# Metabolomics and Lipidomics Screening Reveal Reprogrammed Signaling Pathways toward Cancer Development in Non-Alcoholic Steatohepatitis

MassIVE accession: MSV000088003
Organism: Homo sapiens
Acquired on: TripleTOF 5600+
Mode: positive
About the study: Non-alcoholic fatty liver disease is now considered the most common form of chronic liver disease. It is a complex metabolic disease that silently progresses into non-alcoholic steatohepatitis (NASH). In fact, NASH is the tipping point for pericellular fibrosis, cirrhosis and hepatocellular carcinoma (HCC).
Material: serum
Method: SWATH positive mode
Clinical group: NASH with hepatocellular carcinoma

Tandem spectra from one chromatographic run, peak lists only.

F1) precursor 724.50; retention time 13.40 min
120.080,77  701.362,85  702.342,85  703.220,57  705.332,55  706.324,92  710.464,76  713.309,65  717.463,81  719.237,58  719.376,97  720.257,63  721.208,100  721.408,58

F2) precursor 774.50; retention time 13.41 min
86.098,48  120.081,82  159.093,77  719.394,49  751.369,47  752.401,57  753.325,46  758.222,75  759.227,60  759.389,59  760.215,100  760.455,51  768.368,67  772.468,70

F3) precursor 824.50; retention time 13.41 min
86.098,52  120.082,100  129.105,52  159.092,63  416.211,73  569.354,59  796.420,47  804.448,56  805.491,82  805.780,50  808.418,54  815.439,48  818.522,66  821.019,50

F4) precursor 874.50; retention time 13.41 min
86.098,51  120.081,100  129.103,54  136.077,41  159.091,54  416.214,92  853.063,42  854.421,59  855.475,52  856.826,43  859.124,46  861.419,59  865.485,41  867.446,47

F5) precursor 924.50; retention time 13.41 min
120.080,50  366.140,53  657.239,53  906.792,49  908.022,70  908.218,58  909.156,48  909.292,48  909.434,100  910.563,78  910.750,56  912.521,50  912.976,59  917.496,52

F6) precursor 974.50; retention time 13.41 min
120.080,40  288.154,58  366.142,58  416.215,100  657.238,48  702.346,41  965.513,35  970.154,44  970.394,33  970.498,40  971.829,32  971.975,58  972.070,53  972.266,32

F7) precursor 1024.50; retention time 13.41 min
204.086,46  366.140,83  657.239,100  1001.567,58  1003.617,55  1005.220,60  1005.598,70  1006.599,94  1006.833,41  1007.516,44  1008.498,51  1009.550,60  1009.689,45  1011.112,46

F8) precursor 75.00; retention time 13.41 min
51.024,6  53.003,12  54.039,4  55.054,7  58.041,11  58.064,6  59.048,100  60.047,7  60.079,7  61.037,22  69.044,5  70.065,15  72.044,3  72.079,5

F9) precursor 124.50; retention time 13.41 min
58.065,39  59.048,61  65.038,27  70.064,14  72.079,34  73.064,37  77.037,22  80.047,19  91.051,13  93.055,17  108.080,25  118.085,100  121.027,34  122.098,28

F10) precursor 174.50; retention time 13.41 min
73.066,41  91.056,34  93.069,43  107.084,42  131.093,37  135.045,53  135.107,35  149.025,100  152.059,42  155.108,40  158.098,35  158.154,51  162.116,37  163.039,47

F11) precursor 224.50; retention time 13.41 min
55.055,34  67.055,39  69.071,20  81.071,40  83.086,20  95.087,74  109.102,41  133.102,24  149.025,33  151.150,19  175.150,100  193.160,58  205.160,53  211.172,41

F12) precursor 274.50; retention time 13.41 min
121.030,5  140.027,12  149.024,99  150.027,13  165.022,7  167.020,4  205.086,6  208.101,14  226.043,4  243.071,6  250.179,4  266.153,9  271.064,100  272.069,21
